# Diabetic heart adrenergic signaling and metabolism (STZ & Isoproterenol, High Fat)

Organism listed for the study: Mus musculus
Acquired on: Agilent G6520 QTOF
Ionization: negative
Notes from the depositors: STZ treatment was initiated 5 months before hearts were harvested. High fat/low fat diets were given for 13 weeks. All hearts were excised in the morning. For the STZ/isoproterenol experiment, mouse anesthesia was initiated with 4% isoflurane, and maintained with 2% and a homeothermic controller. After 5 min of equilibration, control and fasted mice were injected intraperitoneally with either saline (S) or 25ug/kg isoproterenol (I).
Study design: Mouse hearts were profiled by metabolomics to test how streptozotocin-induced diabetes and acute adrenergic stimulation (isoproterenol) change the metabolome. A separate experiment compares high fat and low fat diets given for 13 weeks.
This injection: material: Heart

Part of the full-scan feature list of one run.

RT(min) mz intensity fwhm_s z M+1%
29.22 120.039 6.6e2 6 - -
29.23 938.998 1.2e3 225 - -
29.23 830.288 8.6e2 30 - -
29.23 440.870 6.3e2 30 - -
29.23 648.465 6.2e2 30 - -
29.25 603.965 1.0e3 11 - -
29.25 291.092 8.8e2 4 - -
29.27 273.884 1.1e3 80 - -
29.27 367.247 7.1e2 8 - -
29.27 338.892 7.0e2 43 - -
29.28 173.958 1.1e3 68 - -
29.28 208.070 9.1e2 14 - -
29.28 432.265 6.1e2 41 - -
29.28 1010.004 6.1e2 15 - -
29.30 965.999 7.8e2 129 - -
29.33 233.000 1.2e3 21 - -
29.33 260.919 1.0e3 5 - -
29.33 443.133 9.8e2 81 - -
29.33 487.284 8.2e2 45 - -
29.33 287.912 6.4e2 31 - -
29.33 407.276 6.1e2 19 - -
29.33 311.911 6.1e2 4 - -
29.35 430.979 9.2e2 6 - -
29.35 335.905 7.8e2 24 - -
29.35 318.151 5.8e2 18 - -
29.37 711.942 8.4e2 90 - -
29.38 1017.963 8.0e2 99 - -
29.38 280.904 6.8e2 37 - -
29.38 447.274 6.6e2 17 - -
29.40 311.168 1.0e3 27 - -
29.40 291.094 9.9e2 5 - -
29.40 177.044 9.0e2 15 - -
29.42 302.926 8.6e2 7 - -
29.43 285.098 8.8e2 6 - -
29.43 317.882 5.8e2 13 - -
29.46 177.040 8.6e2 28 - -
29.48 332.269 1.2e3 5 - -
29.48 260.920 1.0e3 57 - -
29.48 325.030 9.9e2 14 - -
29.48 230.915 5.9e2 4 - -
29.50 314.903 8.3e2 20 - -
29.50 171.138 7.2e2 39 - -
29.50 280.981 7.0e2 8 - -
29.50 287.912 6.6e2 20 - -
29.51 635.207 5.6e2 7 - -
29.53 318.882 8.4e2 37 - -
29.53 433.295 7.8e2 47 - -
29.55 233.045 1.1e3 9 - -
29.56 991.952 8.7e2 23 - -
29.58 157.121 6.2e2 34 - -
29.58 691.979 5.8e2 53 - -
29.60 280.903 7.5e2 11 - -
29.60 276.931 6.2e2 6 - -
29.60 202.056 6.0e2 58 - -
29.60 199.170 5.9e2 41 - -
29.61 489.270 7.4e2 8 - -
29.61 284.267 7.3e2 13 - -
29.61 447.270 6.0e2 7 - -
29.61 249.033 5.6e2 11 - -
29.63 311.170 9.7e2 48 - -
29.65 392.295 7.7e2 7 - -
29.65 271.100 7.6e2 30 - -
29.65 302.930 6.6e2 46 - -
29.65 130.993 5.6e2 6 - -
29.66 599.234 7.6e2 26 - -
29.68 232.997 1.2e3 37 - -
29.68 285.101 9.9e2 30 - -
29.68 700.499 9.7e2 177 - -
29.70 291.091 1.1e3 44 - -
29.70 430.975 1.0e3 78 - -
29.70 442.139 7.7e2 19 - -
29.70 156.952 6.0e2 7 - -
29.71 230.920 7.0e2 16 - -
29.71 332.918 5.9e2 8 - -
29.73 208.072 1.1e3 73 - -
29.73 174.956 9.5e2 39 - -
29.76 210.933 1.1e3 27 - -
29.76 367.241 8.9e2 17 - -
29.78 275.111 1.1e3 5 - -
29.78 325.027 1.0e3 22 - -
29.78 280.986 6.0e2 9 - -
29.80 1122.019 1.0e3 285 - -
29.80 314.909 8.7e2 11 - -
29.80 337.897 7.5e2 34 - -
29.80 281.250 6.1e2 27 - -
29.81 392.289 8.4e2 19 - -
29.81 197.809 7.9e2 20 - -
29.81 302.931 7.0e2 44 - -
29.81 318.879 6.7e2 6 - -
29.81 249.039 6.7e2 10 - -
29.81 635.212 6.1e2 19 - -
29.83 230.917 6.9e2 40 - -
29.85 831.284 1.2e3 37 1 53
29.85 599.236 8.4e2 87 - -
29.86 275.106 9.8e2 7 - -
29.86 442.133 6.9e2 18 - -
29.86 276.933 6.2e2 21 - -
29.88 156.949 8.1e2 37 - -
29.90 325.185 1.1e3 55 - -
29.90 487.284 6.0e2 54 - -
29.93 233.927 1.2e3 16 - -
29.93 350.865 5.8e2 9 - -
29.95 256.237 1.1e3 145 - -
29.95 202.055 5.6e2 61 - -
29.96 232.999 1.2e3 19 - -
29.96 302.927 8.4e2 27 - -
29.96 480.972 6.9e2 100 - -
29.98 380.977 9.2e2 21 - -
29.98 188.941 5.6e2 24 - -
30.01 210.931 9.9e2 9 - -
30.01 443.132 8.3e2 14 - -
30.01 350.859 7.1e2 40 - -
30.06 330.920 1.1e3 59 - -
30.06 647.465 1.1e3 290 - -
30.06 332.915 6.7e2 22 - -
30.06 380.903 6.4e2 9 - -
30.08 259.921 1.2e3 12 - -
30.08 241.216 7.3e2 12 - -
30.09 433.289 6.3e2 22 - -
30.11 197.958 5.8e2 59 - -
30.13 234.923 1.1e3 75 - -
30.13 302.927 9.0e2 37 - -
30.14 196.905 1.2e3 118 - -
30.14 271.097 7.6e2 19 - -
30.14 330.974 7.2e2 23 - -
30.14 442.134 6.3e2 8 - -
30.14 209.069 5.8e2 10 - -
30.16 332.272 1.1e3 47 - -
30.16 274.882 9.2e2 74 - -
30.16 241.218 7.3e2 22 - -
30.16 280.985 6.1e2 15 - -
30.16 784.622 5.7e2 37 - -
30.18 325.030 9.7e2 22 - -
30.18 313.909 5.9e2 26 - -
30.19 316.883 1.2e3 56 - -
30.19 1010.004 8.8e2 71 - -
30.19 134.973 6.2e2 24 - -
30.19 197.806 5.8e2 20 - -
30.23 214.915 9.6e2 59 - -
30.24 120.038 8.7e2 92 - -
30.24 358.881 6.6e2 38 - -
30.24 116.072 6.3e2 12 - -
30.26 396.867 9.2e2 9 - -
30.28 273.885 8.7e2 61 - -
30.28 318.149 7.7e2 78 - -
30.29 230.987 6.4e2 7 - -
30.31 210.934 9.3e2 7 - -
30.31 330.980 9.1e2 27 - -
30.33 192.910 7.2e2 24 - -
30.34 284.269 9.8e2 34 - -
30.36 314.907 8.8e2 62 - -
30.36 156.952 6.4e2 4 - -
30.38 889.962 6.9e2 61 - -
30.39 292.893 9.7e2 50 - -
30.39 230.918 6.7e2 23 - -
30.39 337.899 6.6e2 32 - -
30.41 259.922 1.2e3 34 - -
30.41 177.043 1.1e3 61 - -
30.41 440.871 6.3e2 23 - -
30.43 291.089 1.0e3 33 - -
30.44 174.058 7.5e2 11 - -
30.44 256.239 7.4e2 9 - -
30.44 209.071 6.6e2 17 - -
30.44 675.486 6.0e2 26 - -
30.48 332.269 1.0e3 13 - -
30.48 280.984 6.3e2 31 - -
30.49 443.131 1.0e3 17 - -
30.51 174.061 8.4e2 57 - -
30.51 367.245 8.1e2 48 - -
30.53 242.962 5.6e2 21 - -
30.54 311.168 6.6e2 5 - -
30.54 380.902 6.3e2 21 - -
30.54 1135.997 6.2e2 38 - -
30.56 443.137 8.4e2 12 - -
30.58 157.124 6.9e2 15 - -
30.58 407.164 5.9e2 10 - -
30.59 318.884 8.7e2 99 - -
30.59 392.293 6.8e2 5 - -
30.63 260.919 8.4e2 10 - -
30.63 280.903 6.7e2 32 - -
30.63 180.989 5.8e2 22 - -
30.66 265.028 7.1e2 6 - -
30.66 314.902 6.8e2 8 - -
30.68 174.956 1.0e3 75 - -
30.68 330.975 6.7e2 27 - -
30.69 265.149 1.2e3 84 - -
30.69 210.934 1.2e3 29 - -
30.69 188.942 7.5e2 11 - -
30.69 284.267 7.0e2 13 - -
30.71 443.133 9.8e2 18 - -
30.71 335.905 8.3e2 27 - -
30.71 487.280 6.6e2 19 - -
30.73 332.273 9.0e2 15 - -
30.73 274.052 5.6e2 8 - -
30.74 1010.006 6.5e2 19 - -
30.76 285.099 1.2e3 68 - -
30.76 288.909 1.1e3 24 - -
30.76 311.169 7.6e2 22 - -
30.76 327.027 5.6e2 14 - -
30.77 138.941 7.5e2 9 - -
30.77 156.949 7.3e2 27 - -
30.77 337.896 5.8e2 4 - -
30.79 367.244 6.8e2 55 - -
30.79 332.916 6.1e2 37 - -
30.81 316.883 1.1e3 50 - -
30.81 260.921 9.1e2 75 - -
30.82 380.976 1.1e3 33 - -
30.84 392.288 7.8e2 15 - -
30.84 1017.963 7.4e2 55 - -
30.86 174.952 6.4e2 10 - -
30.87 247.050 1.1e3 8 - -
30.87 313.909 5.7e2 41 - -
30.89 443.136 1.1e3 24 1 33
30.89 318.152 6.2e2 10 - -
30.91 871.626 1.1e3 274 - -
30.91 711.941 1.0e3 50 - -
30.91 210.932 1.0e3 62 - -
30.91 273.886 5.9e2 11 - -
30.91 337.901 5.9e2 14 - -
30.91 345.087 5.8e2 15 - -
30.92 465.127 1.1e3 15 - -
30.92 156.952 7.2e2 4 - -
30.92 256.234 6.9e2 20 - -
30.94 293.182 6.3e2 13 - -
30.96 1010.006 9.5e2 41 - -
30.96 230.918 6.1e2 39 - -
30.97 248.976 1.1e3 8 - -
30.97 442.137 8.0e2 50 - -
30.97 235.000 5.9e2 19 - -
30.99 263.007 1.2e3 35 - -
30.99 330.920 1.1e3 131 - -
30.99 380.977 9.0e2 31 - -
31.01 314.904 7.3e2 9 - -
31.01 358.879 5.8e2 25 - -
31.02 233.925 1.2e3 92 - -
31.02 280.905 8.0e2 21 - -
31.02 171.138 5.8e2 61 - -
31.02 600.233 5.7e2 22 - -
31.04 214.915 8.3e2 18 - -
31.04 227.198 6.9e2 8 - -
31.06 271.100 9.7e2 71 - -
31.06 293.176 7.7e2 24 - -
31.07 991.952 1.0e3 180 - -
31.07 330.980 7.7e2 24 - -
31.07 177.899 6.1e2 32 - -
31.07 249.038 6.0e2 7 - -
31.09 325.183 9.5e2 10 - -
31.11 332.270 1.1e3 109 - -
31.11 196.904 8.6e2 11 - -
31.11 284.271 7.8e2 49 - -
31.11 157.122 7.5e2 18 - -
31.11 156.949 6.4e2 15 - -
31.11 329.285 5.8e2 9 - -
31.12 376.843 6.1e2 19 - -
31.12 98.953 5.8e2 53 - -
31.12 440.866 5.6e2 12 - -
31.14 288.912 8.7e2 7 - -
31.14 392.293 8.7e2 15 - -
31.14 269.248 6.2e2 9 - -
31.14 265.025 5.9e2 7 - -
31.14 314.909 5.8e2 6 - -
31.16 430.975 8.6e2 64 - -
31.17 724.500 1.2e3 226 - -
31.17 274.884 7.0e2 33 - -
31.17 260.923 6.0e2 13 - -
31.19 285.101 1.2e3 25 - -
31.19 316.880 9.8e2 13 1 36
31.19 392.290 7.0e2 4 - -
31.19 230.988 6.7e2 21 - -
31.19 120.039 6.6e2 18 - -
31.21 111.001 7.5e2 81 - -
31.22 130.993 7.1e2 9 - -
31.22 966.003 6.8e2 19 - -
31.24 192.911 7.9e2 21 - -
31.26 465.132 1.1e3 26 - -
31.26 292.892 7.6e2 32 - -
31.27 188.940 7.2e2 64 - -
31.29 302.927 6.5e2 15 - -
31.29 116.072 6.3e2 36 - -
31.31 693.968 6.8e2 15 - -
31.31 273.883 6.1e2 19 - -
31.32 291.089 1.2e3 13 - -
31.32 711.940 1.0e3 46 - -
31.32 316.883 9.4e2 5 - -
31.32 227.202 8.6e2 31 - -
31.32 599.234 7.6e2 35 - -
31.32 693.978 6.5e2 13 - -
31.32 276.933 6.5e2 46 - -
31.34 603.961 1.2e3 262 - -
31.36 288.909 1.0e3 19 - -
31.36 392.289 8.0e2 14 - -
31.36 396.864 7.1e2 10 - -
31.36 311.170 6.8e2 14 - -
31.36 380.904 6.4e2 30 - -
31.39 156.949 7.4e2 8 - -
31.40 302.931 6.9e2 24 - -
31.40 337.901 6.3e2 22 - -
31.42 156.952 6.7e2 11 - -
31.42 280.985 6.5e2 16 - -
31.42 242.965 6.0e2 28 - -
31.44 271.099 8.4e2 5 - -
31.44 241.217 6.7e2 19 - -
31.45 259.922 1.2e3 69 - -
31.45 234.923 1.1e3 20 - -
31.45 188.940 7.4e2 32 - -
31.47 230.917 7.5e2 34 - -
31.49 263.007 1.1e3 25 - -
31.49 273.887 7.0e2 13 - -
31.50 288.913 8.9e2 11 - -
31.50 480.971 6.4e2 23 - -
31.52 284.267 6.5e2 18 - -
31.52 889.962 6.3e2 187 - -
31.54 380.972 6.7e2 21 - -
31.54 1017.956 6.6e2 12 - -
31.55 146.029 1.1e3 308 - -
31.55 192.913 5.6e2 7 - -
31.57 380.905 6.7e2 11 - -
31.59 1010.003 9.6e2 64 - -
31.59 828.651 5.9e2 50 - -
31.60 465.127 1.0e3 22 1 34
31.60 318.884 8.8e2 22 - -
31.60 329.289 6.6e2 25 - -
31.60 293.180 6.1e2 24 - -
31.62 174.956 8.0e2 15 - -
31.62 325.183 5.9e2 17 - -
31.64 316.883 1.1e3 57 - -
31.67 291.093 1.1e3 15 - -
31.67 280.986 7.4e2 21 - -
31.67 138.941 6.4e2 24 - -
31.69 116.073 5.8e2 7 - -
31.70 263.007 1.2e3 18 - -
31.70 227.202 7.5e2 23 - -
31.72 396.863 6.0e2 16 - -
31.72 180.991 5.7e2 35 - -
31.74 487.278 6.7e2 25 - -
31.75 271.097 7.5e2 10 - -
31.75 330.977 6.5e2 27 - -
31.75 380.899 6.2e2 19 - -
31.75 280.907 5.9e2 6 - -
31.77 292.891 6.5e2 34 - -
31.77 230.989 6.4e2 8 - -
31.77 171.137 6.1e2 18 - -
31.77 461.284 5.7e2 12 - -
31.80 233.923 8.1e2 5 - -
31.80 302.924 5.8e2 11 - -
31.82 325.028 1.1e3 38 - -
31.82 155.947 7.0e2 45 - -
31.82 273.883 6.4e2 42 - -
31.82 311.911 5.7e2 41 - -
31.84 693.972 5.9e2 31 - -
31.84 284.268 5.7e2 9 - -
31.85 195.812 8.3e2 9 - -
31.85 311.171 7.5e2 20 - -
31.85 214.915 7.2e2 44 - -
31.85 280.905 5.7e2 15 - -
31.90 345.087 7.2e2 8 - -
31.92 325.184 6.2e2 11 - -
31.94 291.093 9.8e2 35 - -
31.94 635.216 7.1e2 8 - -
31.94 230.920 6.2e2 16 - -
31.95 232.999 1.2e3 22 - -
31.95 285.097 1.2e3 5 - -
31.95 233.925 1.0e3 114 - -
31.95 599.237 7.7e2 28 - -
31.95 227.203 7.5e2 22 - -
31.95 174.955 6.9e2 11 - -
31.95 274.881 6.2e2 85 - -
31.97 230.987 6.9e2 12 - -
31.99 260.919 7.8e2 30 - -
31.99 318.885 6.5e2 7 - -
31.99 1015.990 5.7e2 19 - -
32.00 210.932 1.0e3 21 - -
32.00 345.089 6.9e2 27 - -
32.00 284.265 6.9e2 7 - -
32.00 138.941 5.9e2 9 - -
32.02 1112.986 1.2e3 234 - -
32.02 314.907 8.5e2 54 - -
32.02 197.808 7.9e2 55 - -
32.03 332.919 5.8e2 7 - -
32.05 285.099 9.6e2 9 - -
32.05 120.038 9.0e2 28 - -
32.05 291.087 8.0e2 8 - -
32.05 1017.965 7.8e2 24 - -
32.05 302.927 6.1e2 25 - -
32.07 288.910 9.6e2 57 - -
32.07 311.167 6.0e2 19 - -
32.08 465.125 1.0e3 10 - -
32.08 392.292 9.1e2 45 - -
32.08 380.903 5.7e2 14 - -
32.10 177.041 9.0e2 16 - -
32.10 1017.955 8.9e2 11 - -
32.10 330.975 6.6e2 16 - -
32.12 174.957 6.7e2 12 - -
32.15 227.201 8.2e2 58 - -
32.17 260.922 7.3e2 23 - -
32.17 868.605 6.5e2 45 - -
32.17 141.015 6.2e2 31 - -
32.17 396.860 6.0e2 19 - -
32.20 367.243 6.6e2 30 - -
32.20 134.974 5.8e2 11 - -
